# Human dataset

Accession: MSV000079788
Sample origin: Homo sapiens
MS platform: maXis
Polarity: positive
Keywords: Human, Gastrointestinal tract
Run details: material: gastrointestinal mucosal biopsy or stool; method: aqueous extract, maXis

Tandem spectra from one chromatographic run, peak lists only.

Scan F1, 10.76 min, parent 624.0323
{"mass_to_charge": [393.970, 455.985, 475.994, 477.989, 540.005, 558.015, 622.029, 624.033],
 "y": [3, 3, 3, 6, 13, 4, 100, 2]}

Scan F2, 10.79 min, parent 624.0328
{"mass_to_charge": [393.969, 455.987, 475.991, 477.989, 540.005, 558.015, 622.029, 624.031],
 "y": [4, 2, 4, 6, 13, 5, 100, 2]}

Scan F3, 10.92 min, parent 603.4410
{"mass_to_charge": [151.894, 159.011, 194.054, 199.027, 220.908, 254.969, 301.145, 303.228, 312.987, 314.984, 337.174, 337.963, 351.250, 356.909, 385.036, 402.742, 407.745, 414.747, 419.721, 428.892, 442.936, 603.441],
 "y": [11, 13, 11, 12, 11, 12, 9, 13, 10, 12, 10, 10, 10, 10, 10, 10, 11, 12, 11, 10, 10, 100]}

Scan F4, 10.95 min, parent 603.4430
{"mass_to_charge": [110.072, 117.958, 136.969, 164.056, 164.984, 217.993, 232.083, 234.135, 240.964, 243.895, 250.045, 296.088, 325.241, 349.200, 383.816, 462.714, 478.708, 487.753, 497.042, 513.665, 530.702, 603.444],
 "y": [12, 10, 9, 9, 10, 10, 8, 11, 8, 10, 8, 8, 10, 8, 9, 8, 10, 9, 10, 9, 11, 100]}

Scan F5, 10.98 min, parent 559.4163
{"mass_to_charge": [194.032, 221.985, 235.161, 259.967, 260.987, 263.166, 292.831, 294.084, 305.242, 345.976, 347.027, 347.053, 368.229, 378.844, 421.984, 431.106, 446.751, 464.717, 501.275, 521.175, 527.292, 559.416],
 "y": [9, 7, 7, 9, 8, 7, 7, 7, 7, 7, 7, 7, 7, 6, 8, 7, 11, 8, 8, 8, 6, 100]}

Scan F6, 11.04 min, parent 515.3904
{"mass_to_charge": [95.088, 129.162, 149.107, 170.891, 175.816, 229.104, 262.119, 280.970, 296.030, 302.149, 316.810, 321.213, 331.145, 338.924, 377.966, 379.230, 393.932, 427.161, 427.753, 430.668, 449.200, 515.390],
 "y": [13, 10, 10, 11, 11, 11, 10, 12, 10, 9, 10, 16, 12, 11, 9, 11, 10, 10, 11, 10, 10, 100]}

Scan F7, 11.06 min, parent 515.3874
{"mass_to_charge": [124.952, 154.932, 174.971, 189.017, 194.992, 227.038, 249.159, 256.942, 298.092, 303.007, 313.236, 322.150, 357.946, 361.150, 383.228, 399.042, 403.749, 426.697, 426.791, 431.737, 471.214, 515.388],
 "y": [8, 9, 8, 8, 10, 9, 9, 9, 8, 8, 9, 10, 8, 8, 8, 9, 9, 9, 8, 10, 8, 100]}

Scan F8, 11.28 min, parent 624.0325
{"mass_to_charge": [331.953, 393.969, 413.975, 415.971, 455.987, 475.992, 477.989, 540.005, 558.015, 622.029, 624.031],
 "y": [2, 4, 2, 2, 2, 2, 5, 11, 4, 100, 2]}

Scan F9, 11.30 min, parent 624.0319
{"mass_to_charge": [331.952, 393.970, 413.976, 415.971, 455.986, 475.993, 477.988, 540.005, 558.015, 622.029, 624.033],
 "y": [2, 3, 2, 2, 3, 3, 4, 12, 4, 100, 3]}

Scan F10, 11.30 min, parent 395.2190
{"mass_to_charge": [152.997, 156.978, 158.993, 160.990, 169.029, 170.994, 173.011, 174.990, 176.986, 177.006, 181.051, 184.985, 185.010, 189.005, 191.002, 195.067, 198.999, 199.025, 213.043, 313.164, 331.177, 349.188],
 "y": [32, 36, 81, 41, 36, 79, 88, 100, 43, 55, 58, 61, 56, 74, 70, 45, 51, 44, 33, 61, 65, 31]}

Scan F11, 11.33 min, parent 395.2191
{"mass_to_charge": [115.964, 116.972, 130.999, 139.999, 145.014, 155.035, 156.979, 158.995, 160.988, 167.038, 170.996, 171.999, 173.010, 174.989, 181.051, 184.985, 185.010, 189.005, 199.027, 213.040, 313.164, 332.180],
 "y": [25, 24, 52, 26, 26, 27, 43, 66, 36, 49, 100, 30, 85, 77, 31, 58, 40, 65, 39, 28, 37, 31]}

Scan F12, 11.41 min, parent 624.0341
{"mass_to_charge": [393.970, 413.974, 455.988, 475.993, 477.988, 540.005, 558.016, 622.029, 624.033],
 "y": [4, 3, 3, 4, 6, 14, 5, 100, 3]}

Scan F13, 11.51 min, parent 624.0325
{"mass_to_charge": [393.970, 413.975, 415.971, 455.986, 475.991, 477.988, 540.005, 558.015, 622.029, 624.032],
 "y": [3, 3, 2, 3, 4, 5, 13, 5, 100, 3]}

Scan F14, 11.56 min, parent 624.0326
{"mass_to_charge": [331.952, 351.958, 393.971, 413.976, 415.971, 455.986, 475.992, 477.989, 540.005, 541.005, 558.014, 622.029, 624.032],
 "y": [2, 3, 3, 3, 2, 3, 3, 6, 13, 2, 4, 100, 2]}

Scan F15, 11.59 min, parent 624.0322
{"mass_to_charge": [393.970, 415.972, 455.986, 475.993, 477.988, 540.005, 558.015, 622.029, 624.032],
 "y": [3, 2, 3, 3, 5, 14, 5, 100, 2]}

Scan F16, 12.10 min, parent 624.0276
{"mass_to_charge": [393.966, 455.983, 475.987, 477.984, 540.001, 558.011, 622.024],
 "y": [3, 3, 4, 5, 12, 5, 100]}

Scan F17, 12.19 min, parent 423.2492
{"mass_to_charge": [131.000, 152.993, 158.995, 167.035, 170.994, 173.010, 174.991, 181.055, 184.984, 185.011, 186.978, 187.006, 189.005, 199.005, 199.024, 201.019, 213.039, 237.112, 341.199, 343.185, 359.208, 377.220],
 "y": [46, 38, 66, 27, 57, 100, 79, 25, 56, 51, 27, 28, 55, 28, 60, 32, 26, 23, 69, 30, 51, 47]}

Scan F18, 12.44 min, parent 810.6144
{"mass_to_charge": [98.031, 137.132, 139.031, 146.984, 168.038, 184.077, 185.079, 208.000, 265.259, 338.347, 351.254, 393.279, 398.749, 421.116, 516.897, 604.575, 625.525, 627.545, 728.433, 749.523, 808.599, 810.619],
 "y": [6, 6, 6, 5, 6, 100, 13, 13, 6, 5, 5, 5, 5, 5, 5, 6, 5, 13, 8, 6, 7, 7]}

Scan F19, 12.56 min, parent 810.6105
{"mass_to_charge": [98.982, 143.091, 146.983, 163.151, 184.076, 207.061, 207.999, 265.258, 469.295, 471.761, 556.350, 559.045, 625.526, 626.544, 628.338, 628.559, 749.508, 750.524, 752.553, 808.466, 808.601, 810.607],
 "y": [5, 6, 12, 6, 100, 5, 12, 5, 6, 5, 5, 5, 9, 6, 7, 5, 12, 5, 5, 5, 10, 8]}

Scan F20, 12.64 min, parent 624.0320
{"mass_to_charge": [331.954, 393.969, 415.972, 455.986, 475.994, 477.989, 540.004, 558.014, 622.029, 624.032],
 "y": [2, 4, 3, 3, 3, 6, 13, 5, 100, 3]}

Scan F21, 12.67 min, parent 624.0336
{"mass_to_charge": [331.953, 393.969, 413.974, 415.973, 455.987, 475.995, 477.988, 540.004, 541.007, 558.015, 622.029, 624.032],
 "y": [2, 3, 3, 2, 2, 2, 4, 13, 2, 6, 100, 2]}

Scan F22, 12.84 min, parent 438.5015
{"mass_to_charge": [109.987, 140.997, 147.007, 163.009, 171.026, 173.012, 174.984, 175.005, 185.013, 186.228, 197.017, 209.111, 217.011, 242.285, 283.833, 296.112, 313.186, 334.904, 347.208, 393.148, 436.264, 438.501],
 "y": [14, 8, 8, 11, 10, 8, 9, 10, 9, 13, 11, 9, 9, 9, 8, 8, 10, 11, 9, 9, 11, 100]}

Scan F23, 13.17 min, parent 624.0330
{"mass_to_charge": [393.970, 413.975, 415.969, 455.985, 475.992, 477.988, 540.005, 558.014, 622.029],
 "y": [4, 3, 2, 2, 4, 6, 14, 5, 100]}

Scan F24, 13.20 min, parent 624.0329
{"mass_to_charge": [331.954, 393.969, 413.978, 415.970, 455.986, 475.995, 477.988, 540.005, 558.016, 622.029, 624.033],
 "y": [2, 4, 2, 2, 3, 3, 5, 13, 3, 100, 3]}

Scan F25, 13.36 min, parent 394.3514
{"mass_to_charge": [116.974, 128.986, 134.098, 135.101, 155.013, 167.037, 170.097, 174.991, 175.998, 177.953, 182.970, 184.985, 187.009, 189.012, 199.026, 213.047, 220.853, 229.066, 322.259, 323.266, 355.175, 394.352],
 "y": [1, 1, 14, 2, 1, 1, 2, 1, 1, 1, 1, 1, 1, 2, 1, 1, 1, 1, 6, 3, 1, 100]}

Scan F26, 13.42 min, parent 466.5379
{"mass_to_charge": [95.085, 158.964, 159.069, 164.005, 165.166, 187.877, 191.009, 201.047, 207.046, 216.154, 285.957, 298.361, 299.351, 306.015, 336.187, 339.192, 360.770, 365.406, 365.801, 406.128, 428.360, 466.539],
 "y": [8, 8, 9, 12, 9, 11, 9, 10, 11, 10, 9, 20, 9, 9, 10, 15, 9, 8, 10, 13, 9, 100]}

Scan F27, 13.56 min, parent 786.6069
{"mass_to_charge": [101.042, 153.123, 163.071, 184.074, 185.079, 186.076, 190.903, 204.038, 233.037, 285.824, 320.201, 333.017, 344.785, 350.270, 355.036, 400.731, 542.184, 547.450, 563.047, 602.524, 605.552, 786.600],
 "y": [8, 8, 9, 100, 19, 7, 6, 7, 6, 7, 6, 6, 6, 7, 8, 7, 7, 10, 6, 6, 8, 13]}

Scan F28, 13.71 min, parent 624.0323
{"mass_to_charge": [331.953, 393.969, 413.977, 455.985, 475.992, 477.987, 540.005, 558.015, 622.028, 624.032],
 "y": [3, 3, 2, 3, 3, 7, 13, 5, 100, 2]}

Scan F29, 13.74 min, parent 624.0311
{"mass_to_charge": [331.951, 393.966, 413.973, 415.973, 455.985, 475.991, 477.986, 540.003, 558.013, 622.027, 624.031],
 "y": [2, 3, 3, 2, 3, 3, 6, 13, 4, 100, 2]}

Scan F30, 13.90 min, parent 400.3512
{"mass_to_charge": [98.957, 115.964, 116.047, 116.968, 118.965, 128.982, 172.132, 189.001, 207.109, 209.134, 246.225, 247.925, 262.934, 269.041, 273.145, 299.257, 311.301, 329.949, 343.219, 346.904, 384.319, 400.352],
 "y": [8, 11, 7, 7, 9, 8, 13, 8, 7, 7, 7, 9, 7, 7, 7, 7, 7, 7, 6, 8, 7, 100]}

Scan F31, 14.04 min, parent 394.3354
{"mass_to_charge": [95.084, 132.099, 134.091, 151.006, 156.974, 158.960, 158.991, 164.078, 165.121, 174.983, 184.982, 190.996, 243.969, 261.212, 265.059, 299.116, 322.243, 323.107, 324.251, 349.226, 367.172, 394.331],
 "y": [10, 9, 10, 12, 9, 9, 8, 9, 8, 8, 19, 9, 8, 9, 8, 9, 10, 8, 14, 19, 8, 100]}

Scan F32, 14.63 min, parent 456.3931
{"mass_to_charge": [130.991, 158.955, 162.901, 176.057, 184.966, 210.948, 218.904, 231.204, 232.052, 243.084, 244.161, 252.862, 286.105, 289.112, 321.209, 327.208, 343.200, 397.216, 398.227, 412.154, 454.448, 456.391],
 "y": [9, 9, 10, 10, 14, 11, 13, 15, 9, 9, 9, 11, 9, 8, 9, 11, 14, 10, 10, 11, 11, 100]}

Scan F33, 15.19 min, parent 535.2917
{"mass_to_charge": [132.979, 158.953, 162.049, 171.047, 193.011, 226.938, 263.111, 265.062, 265.114, 271.106, 299.180, 311.054, 340.116, 354.969, 381.755, 399.268, 401.111, 425.133, 487.105, 487.197, 533.283, 535.291],
 "y": [10, 17, 14, 12, 14, 11, 11, 11, 9, 11, 9, 11, 10, 15, 10, 17, 9, 17, 10, 11, 20, 100]}

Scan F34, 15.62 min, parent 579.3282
{"mass_to_charge": [107.961, 175.045, 176.054, 177.063, 255.045, 260.874, 272.950, 311.099, 314.248, 327.213, 328.209, 344.215, 345.187, 357.116, 377.193, 384.322, 441.317, 445.050, 517.394, 576.385, 577.171, 579.326],
 "y": [10, 9, 9, 8, 10, 9, 10, 9, 12, 13, 10, 9, 9, 12, 9, 9, 9, 10, 11, 25, 11, 100]}

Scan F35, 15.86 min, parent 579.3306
{"mass_to_charge": [123.041, 148.982, 158.960, 205.066, 250.850, 257.014, 273.086, 274.168, 306.879, 317.022, 327.218, 328.221, 344.224, 345.165, 346.074, 373.168, 373.216, 388.105, 443.141, 483.383, 576.330, 579.331],
 "y": [11, 11, 14, 11, 13, 16, 11, 13, 10, 13, 21, 22, 12, 13, 10, 11, 15, 14, 10, 11, 12, 100]}

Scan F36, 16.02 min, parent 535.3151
{"mass_to_charge": [148.014, 151.980, 162.047, 162.997, 164.034, 184.886, 237.107, 254.056, 258.102, 271.118, 279.160, 300.151, 300.982, 312.993, 315.195, 327.045, 335.125, 429.179, 532.469, 533.317, 533.459, 535.313],
 "y": [10, 10, 21, 9, 14, 15, 9, 9, 13, 9, 12, 9, 11, 9, 10, 9, 9, 11, 13, 10, 11, 100]}

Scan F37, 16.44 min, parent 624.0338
{"mass_to_charge": [393.969, 455.987, 475.993, 477.988, 540.005, 558.016, 622.029, 624.031],
 "y": [3, 3, 3, 5, 14, 4, 100, 3]}

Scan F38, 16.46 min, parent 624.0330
{"mass_to_charge": [331.952, 393.969, 413.975, 415.971, 455.986, 475.993, 477.987, 540.005, 558.016, 622.029, 624.033],
 "y": [2, 3, 2, 2, 3, 4, 5, 14, 5, 100, 3]}

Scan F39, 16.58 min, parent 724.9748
{"mass_to_charge": [101.107, 129.101, 138.064, 141.108, 185.094, 215.134, 246.097, 266.903, 472.846, 527.182, 537.141, 583.991, 622.019, 638.011, 645.826, 683.952, 701.960, 702.966, 703.959, 711.952, 713.945, 724.980],
 "y": [11, 50, 12, 11, 12, 11, 11, 12, 11, 12, 12, 11, 13, 11, 11, 17, 100, 17, 74, 27, 14, 14]}

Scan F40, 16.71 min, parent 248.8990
{"mass_to_charge": [112.956, 113.964, 115.959, 116.960, 124.089, 127.882, 128.891, 133.056, 133.969, 149.078, 155.866, 156.891, 160.859, 162.883, 164.964, 165.907, 174.898, 175.871, 185.925, 188.902, 192.911, 237.888],
 "y": [9, 11, 100, 9, 15, 11, 8, 11, 21, 8, 9, 20, 10, 10, 10, 8, 20, 11, 11, 10, 17, 9]}

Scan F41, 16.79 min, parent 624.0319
{"mass_to_charge": [393.969, 455.985, 475.994, 477.988, 540.005, 558.013, 622.029, 624.031],
 "y": [3, 2, 3, 5, 11, 3, 100, 2]}

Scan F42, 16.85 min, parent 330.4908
{"mass_to_charge": [128.871, 143.860, 156.866, 172.861, 180.886, 190.872, 197.891, 199.869, 200.869, 201.865, 202.874, 208.880, 213.778, 215.896, 218.867, 226.892, 236.876, 238.890, 246.861, 254.882, 264.871, 282.883],
 "y": [12, 14, 17, 100, 13, 94, 13, 16, 52, 39, 36, 85, 12, 11, 41, 67, 30, 14, 49, 23, 48, 14]}

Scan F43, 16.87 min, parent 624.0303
{"mass_to_charge": [393.969, 455.986, 475.991, 477.987, 540.005, 558.015, 622.029],
 "y": [3, 2, 3, 5, 11, 4, 100]}

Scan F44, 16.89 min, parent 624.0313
{"mass_to_charge": [393.968, 455.986, 475.991, 477.987, 540.004, 558.013, 622.029, 624.031],
 "y": [3, 2, 3, 4, 13, 5, 100, 2]}
